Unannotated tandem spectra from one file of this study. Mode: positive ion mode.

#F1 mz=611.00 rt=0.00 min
<ions>
<p productMz="354.9351" height="38"/>
<p productMz="355.9262" height="61"/>
<p productMz="403.0883" height="10"/>
<p productMz="442.1144" height="8"/>
<p productMz="464.1081" height="11"/>
<p productMz="475.1184" height="20"/>
<p productMz="482.0447" height="9"/>
<p productMz="496.0229" height="17"/>
<p productMz="497.9915" height="10"/>
<p productMz="512.0215" height="13"/>
<p productMz="567.0198" height="46"/>
<p productMz="583.0292" height="18"/>
<p productMz="593.0380" height="100"/>
<p productMz="594.0073" height="62"/>
</ions>

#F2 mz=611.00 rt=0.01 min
<ions>
<p productMz="354.9352" height="33"/>
<p productMz="355.9262" height="54"/>
<p productMz="403.0916" height="10"/>
<p productMz="442.0908" height="8"/>
<p productMz="464.0445" height="11"/>
<p productMz="475.1206" height="20"/>
<p productMz="482.0380" height="9"/>
<p productMz="496.0272" height="16"/>
<p productMz="497.9912" height="11"/>
<p productMz="512.0282" height="13"/>
<p productMz="567.0228" height="46"/>
<p productMz="583.0364" height="17"/>
<p productMz="593.0406" height="100"/>
<p productMz="594.0173" height="62"/>
</ions>

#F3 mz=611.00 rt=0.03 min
<ions>
<p productMz="354.9353" height="30"/>
<p productMz="355.9264" height="48"/>
<p productMz="403.0833" height="10"/>
<p productMz="464.1115" height="12"/>
<p productMz="475.1195" height="18"/>
<p productMz="482.0403" height="9"/>
<p productMz="496.0240" height="17"/>
<p productMz="497.9923" height="11"/>
<p productMz="512.0272" height="13"/>
<p productMz="549.0418" height="8"/>
<p productMz="567.0217" height="45"/>
<p productMz="583.0375" height="17"/>
<p productMz="593.0406" height="100"/>
<p productMz="594.0288" height="62"/>
</ions>

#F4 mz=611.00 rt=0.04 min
<ions>
<p productMz="354.9272" height="29"/>
<p productMz="355.9264" height="45"/>
<p productMz="403.0782" height="11"/>
<p productMz="464.1119" height="12"/>
<p productMz="475.1196" height="18"/>
<p productMz="482.0473" height="10"/>
<p productMz="496.0225" height="18"/>
<p productMz="497.9886" height="11"/>
<p productMz="512.0150" height="14"/>
<p productMz="549.0391" height="9"/>
<p productMz="567.0171" height="46"/>
<p productMz="583.0288" height="17"/>
<p productMz="593.0424" height="100"/>
<p productMz="594.0303" height="64"/>
</ions>

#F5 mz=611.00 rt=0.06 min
<ions>
<p productMz="354.9354" height="26"/>
<p productMz="355.9265" height="41"/>
<p productMz="403.0819" height="11"/>
<p productMz="464.1058" height="12"/>
<p productMz="475.1186" height="16"/>
<p productMz="482.0424" height="10"/>
<p productMz="496.0285" height="19"/>
<p productMz="497.9845" height="10"/>
<p productMz="512.0146" height="15"/>
<p productMz="549.0342" height="8"/>
<p productMz="567.0204" height="46"/>
<p productMz="583.0273" height="18"/>
<p productMz="593.0410" height="100"/>
<p productMz="594.0311" height="66"/>
</ions>

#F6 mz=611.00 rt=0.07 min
<ions>
<p productMz="354.9357" height="24"/>
<p productMz="355.9265" height="38"/>
<p productMz="403.0869" height="12"/>
<p productMz="464.1123" height="11"/>
<p productMz="475.1211" height="16"/>
<p productMz="482.0396" height="9"/>
<p productMz="496.0352" height="21"/>
<p productMz="497.9860" height="11"/>
<p productMz="512.0160" height="15"/>
<p productMz="549.0314" height="8"/>
<p productMz="567.0222" height="46"/>
<p productMz="583.0269" height="18"/>
<p productMz="593.0413" height="100"/>
<p productMz="594.0337" height="68"/>
</ions>

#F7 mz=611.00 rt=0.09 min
<ions>
<p productMz="354.9357" height="22"/>
<p productMz="355.9265" height="35"/>
<p productMz="403.0796" height="12"/>
<p productMz="464.0439" height="11"/>
<p productMz="475.1188" height="15"/>
<p productMz="482.0268" height="11"/>
<p productMz="496.0319" height="20"/>
<p productMz="497.9862" height="11"/>
<p productMz="512.0132" height="15"/>
<p productMz="549.0246" height="9"/>
<p productMz="567.0239" height="46"/>
<p productMz="583.0226" height="19"/>
<p productMz="593.0385" height="100"/>
<p productMz="594.0257" height="67"/>
</ions>

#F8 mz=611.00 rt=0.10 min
<ions>
<p productMz="354.9361" height="20"/>
<p productMz="355.9259" height="32"/>
<p productMz="403.0811" height="12"/>
<p productMz="464.0395" height="11"/>
<p productMz="475.1192" height="14"/>
<p productMz="482.0233" height="11"/>
<p productMz="496.0326" height="20"/>
<p productMz="497.9856" height="10"/>
<p productMz="512.0083" height="15"/>
<p productMz="549.0228" height="9"/>
<p productMz="567.0215" height="46"/>
<p productMz="583.0335" height="19"/>
<p productMz="593.0385" height="100"/>
<p productMz="594.0333" height="69"/>
</ions>

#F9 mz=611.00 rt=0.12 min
<ions>
<p productMz="354.9361" height="18"/>
<p productMz="355.9259" height="29"/>
<p productMz="403.0821" height="11"/>
<p productMz="464.0404" height="11"/>
<p productMz="475.1168" height="13"/>
<p productMz="482.0231" height="11"/>
<p productMz="496.0364" height="20"/>
<p productMz="497.9856" height="11"/>
<p productMz="512.0026" height="15"/>
<p productMz="549.0193" height="9"/>
<p productMz="567.0292" height="45"/>
<p productMz="583.0315" height="18"/>
<p productMz="593.0393" height="100"/>
<p productMz="594.0338" height="71"/>
</ions>

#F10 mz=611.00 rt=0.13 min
<ions>
<p productMz="354.9361" height="16"/>
<p productMz="355.9260" height="26"/>
<p productMz="403.0831" height="11"/>
<p productMz="464.0388" height="10"/>
<p productMz="475.1065" height="14"/>
<p productMz="482.0284" height="11"/>
<p productMz="496.0347" height="20"/>
<p productMz="497.9873" height="10"/>
<p productMz="512.0018" height="15"/>
<p productMz="549.0211" height="9"/>
<p productMz="567.0275" height="43"/>
<p productMz="583.0410" height="18"/>
<p productMz="593.0414" height="100"/>
<p productMz="594.0319" height="70"/>
</ions>

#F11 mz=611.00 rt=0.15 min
<ions>
<p productMz="354.9271" height="15"/>
<p productMz="355.9245" height="23"/>
<p productMz="403.0759" height="10"/>
<p productMz="464.0300" height="10"/>
<p productMz="475.1078" height="17"/>
<p productMz="482.0231" height="11"/>
<p productMz="496.0344" height="20"/>
<p productMz="497.9832" height="10"/>
<p productMz="511.9963" height="14"/>
<p productMz="549.0188" height="10"/>
<p productMz="567.0255" height="43"/>
<p productMz="583.0361" height="18"/>
<p productMz="593.0406" height="100"/>
<p productMz="594.0295" height="69"/>
</ions>

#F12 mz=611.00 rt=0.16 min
<ions>
<p productMz="354.8008" height="17"/>
<p productMz="355.9270" height="21"/>
<p productMz="403.0726" height="10"/>
<p productMz="464.0315" height="11"/>
<p productMz="475.1094" height="16"/>
<p productMz="482.0244" height="10"/>
<p productMz="483.0081" height="10"/>
<p productMz="496.0333" height="19"/>
<p productMz="497.9919" height="10"/>
<p productMz="511.9928" height="14"/>
<p productMz="567.0264" height="41"/>
<p productMz="583.0480" height="19"/>
<p productMz="593.0399" height="100"/>
<p productMz="594.0323" height="68"/>
</ions>

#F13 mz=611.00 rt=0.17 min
<ions>
<p productMz="354.8030" height="15"/>
<p productMz="355.9269" height="19"/>
<p productMz="403.0709" height="10"/>
<p productMz="464.0321" height="11"/>
<p productMz="475.1053" height="15"/>
<p productMz="482.0254" height="10"/>
<p productMz="483.0035" height="10"/>
<p productMz="496.0287" height="20"/>
<p productMz="497.9892" height="10"/>
<p productMz="511.9927" height="14"/>
<p productMz="567.0281" height="40"/>
<p productMz="583.0496" height="18"/>
<p productMz="593.0405" height="100"/>
<p productMz="594.0280" height="68"/>
</ions>

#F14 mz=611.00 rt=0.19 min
<ions>
<p productMz="354.7799" height="14"/>
<p productMz="355.9269" height="17"/>
<p productMz="403.0884" height="10"/>
<p productMz="464.0341" height="10"/>
<p productMz="475.1180" height="18"/>
<p productMz="482.0269" height="10"/>
<p productMz="483.0089" height="10"/>
<p productMz="496.0250" height="19"/>
<p productMz="498.0027" height="10"/>
<p productMz="511.9877" height="13"/>
<p productMz="567.0251" height="39"/>
<p productMz="583.0516" height="17"/>
<p productMz="593.0424" height="100"/>
<p productMz="594.0302" height="68"/>
</ions>

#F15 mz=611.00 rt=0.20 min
<ions>
<p productMz="354.7850" height="13"/>
<p productMz="355.9270" height="15"/>
<p productMz="403.0906" height="10"/>
<p productMz="464.0341" height="9"/>
<p productMz="475.1156" height="16"/>
<p productMz="482.0291" height="10"/>
<p productMz="483.0134" height="9"/>
<p productMz="496.0260" height="19"/>
<p productMz="498.0146" height="10"/>
<p productMz="512.0037" height="13"/>
<p productMz="567.0260" height="38"/>
<p productMz="583.0458" height="17"/>
<p productMz="593.0421" height="100"/>
<p productMz="594.0253" height="66"/>
</ions>

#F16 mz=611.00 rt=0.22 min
<ions>
<p productMz="354.9335" height="9"/>
<p productMz="355.9269" height="13"/>
<p productMz="403.0894" height="9"/>
<p productMz="464.0399" height="9"/>
<p productMz="475.1145" height="15"/>
<p productMz="482.0278" height="10"/>
<p productMz="483.0126" height="9"/>
<p productMz="496.0233" height="19"/>
<p productMz="498.0095" height="11"/>
<p productMz="512.0069" height="13"/>
<p productMz="567.0303" height="37"/>
<p productMz="583.0465" height="17"/>
<p productMz="593.0426" height="100"/>
<p productMz="594.0259" height="65"/>
</ions>

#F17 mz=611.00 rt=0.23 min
<ions>
<p productMz="355.9269" height="12"/>
<p productMz="403.0914" height="9"/>
<p productMz="464.0474" height="9"/>
<p productMz="475.1224" height="17"/>
<p productMz="482.0277" height="9"/>
<p productMz="482.9977" height="9"/>
<p productMz="496.0251" height="18"/>
<p productMz="497.9937" height="11"/>
<p productMz="512.0081" height="14"/>
<p productMz="522.0496" height="9"/>
<p productMz="567.0325" height="39"/>
<p productMz="583.0343" height="17"/>
<p productMz="593.0424" height="100"/>
<p productMz="594.0264" height="66"/>
</ions>

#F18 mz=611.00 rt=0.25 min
<ions>
<p productMz="355.9269" height="11"/>
<p productMz="403.0928" height="10"/>
<p productMz="464.0532" height="9"/>
<p productMz="475.1208" height="17"/>
<p productMz="482.0243" height="9"/>
<p productMz="496.0256" height="18"/>
<p productMz="497.9964" height="11"/>
<p productMz="512.0254" height="14"/>
<p productMz="521.9828" height="9"/>
<p productMz="540.0029" height="8"/>
<p productMz="567.0289" height="40"/>
<p productMz="583.0514" height="17"/>
<p productMz="593.0452" height="100"/>
<p productMz="594.0281" height="71"/>
</ions>

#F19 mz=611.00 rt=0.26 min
<ions>
<p productMz="355.9269" height="10"/>
<p productMz="403.0914" height="10"/>
<p productMz="475.1183" height="16"/>
<p productMz="482.0263" height="9"/>
<p productMz="483.0004" height="9"/>
<p productMz="496.0270" height="19"/>
<p productMz="497.9980" height="11"/>
<p productMz="512.0234" height="14"/>
<p productMz="521.9846" height="9"/>
<p productMz="540.0161" height="10"/>
<p productMz="567.0325" height="39"/>
<p productMz="583.0536" height="19"/>
<p productMz="593.0469" height="100"/>
<p productMz="594.0322" height="72"/>
</ions>

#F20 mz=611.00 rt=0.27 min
<ions>
<p productMz="355.9313" height="10"/>
<p productMz="403.0970" height="10"/>
<p productMz="475.1194" height="17"/>
<p productMz="482.0251" height="9"/>
<p productMz="482.9939" height="9"/>
<p productMz="496.0181" height="19"/>
<p productMz="498.0090" height="12"/>
<p productMz="512.0182" height="14"/>
<p productMz="540.0131" height="9"/>
<p productMz="549.0100" height="9"/>
<p productMz="567.0394" height="41"/>
<p productMz="583.0503" height="19"/>
<p productMz="593.0442" height="100"/>
<p productMz="594.0310" height="74"/>
</ions>

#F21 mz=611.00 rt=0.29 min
<ions>
<p productMz="355.9344" height="9"/>
<p productMz="403.0939" height="10"/>
<p productMz="442.0753" height="9"/>
<p productMz="475.1242" height="19"/>
<p productMz="482.0280" height="9"/>
<p productMz="483.0172" height="9"/>
<p productMz="496.0140" height="18"/>
<p productMz="497.9953" height="12"/>
<p productMz="512.0145" height="14"/>
<p productMz="540.0099" height="9"/>
<p productMz="567.0447" height="39"/>
<p productMz="583.0410" height="19"/>
<p productMz="593.0452" height="100"/>
<p productMz="594.0298" height="73"/>
</ions>

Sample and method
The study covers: Serratia, Stenotrophomonas, Pantoea, Xenorhabdus
Mass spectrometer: LTQ Velos
Material: bacterial culture extract
Project: Desferrioxamine from 9 bacteria in insects that feed from cycads
